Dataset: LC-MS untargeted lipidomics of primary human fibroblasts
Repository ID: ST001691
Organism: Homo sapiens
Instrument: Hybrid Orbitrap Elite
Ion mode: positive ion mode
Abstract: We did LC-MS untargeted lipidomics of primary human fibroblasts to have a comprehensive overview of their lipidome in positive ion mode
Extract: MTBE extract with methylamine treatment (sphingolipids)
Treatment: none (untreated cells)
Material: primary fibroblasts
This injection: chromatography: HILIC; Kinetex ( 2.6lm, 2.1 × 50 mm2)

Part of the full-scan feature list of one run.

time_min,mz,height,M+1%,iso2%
3.13,339.300,1.0e5,-,-
3.15,383.363,3.3e4,26,-
3.17,660.489,2.2e5,32,5
3.17,252.244,3.9e4,-,-
3.19,339.301,7.2e5,-,-
3.19,638.608,5.8e4,-,-
3.20,238.228,2.4e5,13,-
3.20,295.311,5.9e4,22,-
3.20,406.202,4.0e4,-,-
3.21,224.212,5.4e4,-,-
3.21,265.228,4.2e4,-,-
3.23,752.516,4.7e4,44,-
3.23,666.639,4.0e4,-,-
3.26,224.212,2.1e5,11,-
3.27,279.093,1.4e5,-,-
3.27,746.563,1.4e5,48,10
3.27,295.224,3.4e4,-,-
3.28,341.316,1.3e5,19,-
3.28,495.190,7.4e4,-,-
3.30,210.197,1.8e5,11,-
3.30,732.547,6.2e4,35,-
3.30,351.301,4.4e4,22,-
3.31,736.543,3.3e4,-,-
3.32,339.301,9.2e5,21,2
3.32,283.175,5.4e4,-,-
3.32,300.202,5.2e4,-,-
3.32,508.447,3.8e4,35,-
3.32,356.264,3.2e4,-,-
3.34,704.516,2.0e5,32,-
3.34,214.253,6.7e4,-,-
3.34,337.285,4.9e4,14,-
3.35,213.171,7.4e4,-,-
3.35,256.300,5.6e4,17,-
3.35,370.306,4.6e4,-,-
3.37,481.175,1.1e5,-,-
3.38,796.542,6.0e4,-,-
3.38,397.342,3.3e4,32,-
3.39,495.190,8.2e4,-,-
3.39,408.358,6.7e4,-,-
3.39,400.378,5.3e4,21,-
3.41,203.150,1.9e5,10,-
3.41,790.589,1.1e5,43,-
3.41,480.416,4.8e4,30,-
3.41,328.285,4.4e4,22,-
3.41,254.198,4.2e4,-,-
3.42,346.222,1.5e5,14,-
3.42,209.201,1.3e5,10,-
3.42,239.187,1.0e5,-,-
3.42,776.573,4.6e4,39,-
3.42,372.347,3.8e4,-,-
3.42,391.343,3.4e4,-,-
3.43,203.150,2.5e5,7,-
3.43,481.175,1.7e5,17,-
3.43,498.201,4.8e4,-,-
3.46,748.542,1.2e5,33,-
3.46,275.212,7.0e4,-,-
3.46,389.353,4.3e4,40,-
3.46,383.363,3.9e4,-,-
3.47,363.312,2.7e5,18,-
3.47,355.296,1.2e5,-,-
3.47,393.359,9.1e4,23,-
3.47,344.228,8.2e4,9,-
3.47,432.344,6.4e4,31,-
3.47,225.171,5.5e4,-,-
3.47,721.507,4.1e4,50,-
3.49,376.332,4.8e4,23,-
3.50,361.321,3.3e5,23,-
3.50,834.615,6.0e4,40,-
3.52,355.332,7.8e5,19,-
3.52,366.311,1.8e5,19,-
3.52,341.280,1.1e5,14,-
3.52,337.146,7.6e4,25,-
3.52,364.332,3.8e4,37,-
3.53,365.327,5.2e5,22,8
3.53,327.300,2.0e5,-,-
3.53,410.374,1.3e5,29,-
3.53,334.285,1.1e5,15,-
3.53,363.337,7.0e4,28,20
3.53,408.358,6.0e4,25,-
3.53,269.234,5.2e4,-,-
3.53,341.316,4.4e4,-,-
3.54,394.317,5.6e4,27,-
3.54,379.307,5.6e4,24,-
3.54,376.307,5.1e4,33,23
3.54,378.348,4.1e4,30,-
3.54,408.333,4.0e4,-,-
3.54,380.291,3.5e4,-,-
3.56,352.296,1.3e5,25,-
3.56,792.568,8.4e4,33,-
3.56,233.057,4.8e4,-,-
3.57,327.301,3.8e6,19,1
3.57,382.343,6.2e5,-,-
3.57,255.218,8.4e4,-,-
3.57,227.212,8.4e4,-,-
3.58,348.301,2.2e5,18,2
3.58,371.327,1.4e5,20,-
3.58,322.274,9.8e4,22,-
3.58,213.196,7.5e4,-,-
3.58,336.301,5.8e4,19,-
3.58,878.642,4.9e4,35,-
3.60,382.343,9.8e5,23,2
3.60,350.317,3.2e5,21,2
3.60,388.254,7.9e4,15,-
3.60,357.311,5.7e4,-,-
3.61,339.301,3.1e5,16,-
3.61,329.316,2.5e5,14,-
3.61,363.312,6.9e4,-,-
3.61,353.316,5.5e4,19,-
3.61,368.327,4.8e4,24,-
3.61,394.343,4.6e4,22,-
3.63,323.281,1.2e5,13,-
3.63,241.202,1.0e5,-,-
3.63,380.327,8.7e4,26,-
3.63,407.374,7.3e4,20,-
3.63,305.259,6.0e4,13,-
3.63,836.594,5.2e4,-,-
3.63,406.354,4.3e4,31,-
3.63,405.359,4.3e4,32,32
3.64,327.301,2.6e6,-,-
3.64,294.243,3.0e5,-,-
3.64,200.151,1.2e5,-,-
3.65,466.175,1.4e5,-,-
3.65,384.322,9.4e4,20,-
3.65,449.149,5.1e4,-,-
3.65,298.260,4.1e4,-,-
3.67,343.295,7.8e5,20,1
3.67,325.285,5.9e5,19,7
3.67,309.265,2.4e5,-,-
3.67,295.246,1.5e5,8,-
3.67,277.216,1.1e5,16,-
3.67,354.311,9.3e4,24,-
3.68,299.269,4.1e4,-,-
3.68,392.338,3.6e4,26,-
3.68,323.269,3.3e4,-,-
3.69,227.187,2.5e5,8,4
3.69,284.245,1.2e5,-,-
3.69,283.249,5.7e4,-,-
3.69,364.296,4.3e4,25,-
3.71,481.175,2.4e5,-,-
3.71,498.201,1.5e5,20,-
3.71,345.134,1.3e5,-,-
3.71,539.228,7.9e4,-,-
3.71,432.280,6.0e4,18,-
3.72,295.249,2.1e5,-,-
3.72,495.190,9.6e4,-,-
3.72,268.238,3.6e4,-,-
3.74,270.229,1.1e5,-,-
3.74,269.234,6.6e4,-,-
3.75,363.312,3.2e4,-,-
3.78,281.234,2.9e5,16,-
3.78,394.354,1.5e5,22,-
3.78,213.171,4.5e4,-,-
3.79,481.175,8.6e5,20,-
3.79,256.213,3.8e5,13,-
3.79,539.228,1.5e5,-,-
3.79,498.201,1.2e5,-,-
3.79,526.232,6.0e4,-,-
3.79,540.248,6.0e4,-,-
3.79,503.157,4.4e4,-,-
3.79,294.254,4.2e4,-,-
3.80,255.218,8.9e4,-,-
3.80,476.306,4.5e4,30,-
3.82,287.081,1.9e5,-,-
3.83,339.264,4.5e4,-,-
3.85,272.258,1.7e5,-,-
3.85,280.238,1.4e5,17,-
3.85,267.218,1.0e5,-,-
3.85,257.222,4.5e4,-,-
3.86,267.218,1.9e5,-,-
3.86,241.202,8.4e4,-,-
3.86,721.507,4.5e4,-,-
3.87,242.198,1.9e5,-,-
3.87,202.180,1.3e5,12,-
3.87,750.544,7.1e4,-,-
3.87,724.528,4.1e4,-,-
3.87,520.332,4.1e4,-,-
3.89,422.385,3.4e4,-,-
3.90,238.180,6.4e4,-,-
3.90,407.338,3.2e4,-,-
3.91,266.223,1.6e5,12,-
3.91,243.207,6.2e4,-,-
3.94,564.359,3.1e4,31,-
3.97,673.327,5.8e4,-,-
3.98,394.354,1.7e5,16,-
3.98,224.176,4.0e4,-,-
3.98,229.191,3.2e4,-,-
4.01,252.207,5.7e4,-,-
4.04,287.081,2.8e5,-,-
4.11,329.005,9.1e4,-,-
4.12,279.093,1.0e5,-,-
4.12,238.191,3.5e4,-,-
4.15,287.081,3.1e5,-,-
4.15,1024.679,4.1e4,-,-
4.16,337.147,6.4e4,-,-
4.16,251.185,4.1e4,-,-
4.24,287.081,3.1e5,-,-
4.26,288.228,4.0e4,-,-
4.27,226.952,1.3e5,-,-
4.27,294.939,4.6e4,-,-
4.28,381.869,3.3e4,-,-
4.31,371.315,6.8e4,-,-
4.42,466.329,3.4e5,19,-
4.45,464.313,1.8e5,18,-
4.46,452.313,6.5e4,18,-
4.50,438.298,3.9e5,18,3
4.50,287.081,3.7e5,-,-
4.52,329.005,1.2e5,11,-
4.54,436.342,3.6e4,27,-
4.54,324.217,3.2e4,-,-
4.60,287.081,3.2e5,-,-
4.60,279.093,1.2e5,-,-
4.64,279.159,3.7e4,-,-
4.67,288.084,3.3e4,-,-
4.71,382.927,3.3e4,24,-
4.72,331.209,4.2e4,-,-
4.74,251.185,4.9e4,-,-
4.79,391.284,1.5e5,-,-
4.79,327.008,1.3e5,-,-
4.79,331.002,4.2e4,-,-
4.82,287.081,3.5e5,-,-
4.82,329.005,1.2e5,-,-
4.90,279.093,1.2e5,-,-
5.00,287.081,3.1e5,-,-
5.07,494.811,6.0e4,-,-
5.09,287.081,2.7e5,-,-
5.18,467.159,1.2e5,20,-
5.18,484.186,6.7e4,28,-
5.18,499.185,3.5e4,23,-
5.24,279.093,1.0e5,-,-
5.29,287.081,2.8e5,-,-
5.29,331.002,4.0e4,-,-
5.34,287.081,2.6e5,-,-
5.34,345.134,8.4e4,-,-
5.38,287.081,2.9e5,-,-
5.41,279.093,1.0e5,-,-
5.52,287.081,3.0e5,-,-
5.55,331.209,3.6e4,-,-
5.56,279.093,1.1e5,-,-
5.57,815.700,4.8e4,-,-
5.68,813.685,5.8e5,52,11
5.68,287.081,2.8e5,-,-
5.71,811.669,1.2e5,47,-
5.71,801.685,5.3e4,49,11
5.75,787.669,1.9e5,47,11
5.75,799.669,5.8e4,55,-
5.77,785.653,6.9e4,55,-
5.85,705.591,2.2e5,39,9
5.85,279.093,9.1e4,-,-
5.86,391.284,1.3e5,-,-
5.86,327.008,1.2e5,-,-
5.86,329.005,1.1e5,-,-
5.86,279.159,4.6e4,-,-
5.86,251.185,3.8e4,-,-
5.93,731.606,9.2e4,51,13
5.94,287.081,2.8e5,-,-
5.97,717.591,6.9e4,38,13
6.01,287.081,2.5e5,-,-
6.03,703.575,1.4e6,43,8
6.05,701.559,6.7e4,41,-
6.07,287.081,2.7e5,-,-
6.07,689.559,6.1e4,40,-
6.12,287.081,2.7e5,-,-
6.12,675.544,4.7e4,44,-
6.12,251.185,4.0e4,-,-
6.18,279.093,1.1e5,-,-
6.25,287.081,2.6e5,-,-
6.34,287.081,2.7e5,-,-
6.34,279.093,1.1e5,-,-
6.34,327.008,8.8e4,-,-
6.40,508.376,5.2e4,41,-
6.45,331.209,4.6e4,-,-
6.45,399.068,3.7e4,-,-
6.47,345.134,1.1e5,-,-
6.47,273.167,3.3e4,12,-
6.48,506.360,5.6e4,28,-
6.52,279.093,1.0e5,-,-
6.56,480.344,2.4e5,26,2
6.57,337.146,6.8e4,-,-
6.59,279.159,3.8e4,27,-
6.60,327.008,8.8e4,-,-
6.62,287.081,2.5e5,-,-
6.62,279.093,1.2e5,-,-
6.89,287.081,2.8e5,-,-
6.96,283.098,3.6e4,-,-
6.97,279.093,1.8e5,-,-
6.97,251.185,6.3e4,-,-
6.97,331.209,5.8e4,20,-
6.97,273.167,4.6e4,-,-
6.97,399.068,4.4e4,25,45
6.97,279.159,3.7e4,-,-
7.03,287.081,2.5e5,-,-
7.03,263.082,3.5e4,-,-
7.08,231.067,4.9e4,-,-
7.08,311.129,4.6e4,-,-
7.08,408.245,3.9e4,27,-
7.10,279.093,1.3e5,-,-
7.22,279.159,4.2e4,-,-
7.26,279.093,1.3e5,-,-
7.32,287.081,2.5e5,-,-
7.38,279.093,1.5e5,-,-
7.43,231.067,5.3e4,-,-
7.43,269.205,5.2e4,-,-
7.43,283.098,4.9e4,20,-
7.43,408.245,3.5e4,-,-
7.47,279.093,1.1e5,-,-
7.55,287.081,2.5e5,-,-
7.56,279.093,1.2e5,-,-
7.63,279.093,1.1e5,-,-
7.67,680.480,3.6e4,-,-
7.70,263.082,4.8e4,-,-
7.75,287.081,2.5e5,-,-
7.78,680.480,4.4e4,-,-
7.81,287.081,2.6e5,-,-
7.88,279.093,1.3e5,-,-
7.88,231.067,6.6e4,-,-
7.88,337.146,6.2e4,-,-
7.88,201.142,4.2e4,-,-
7.88,408.245,3.8e4,-,-
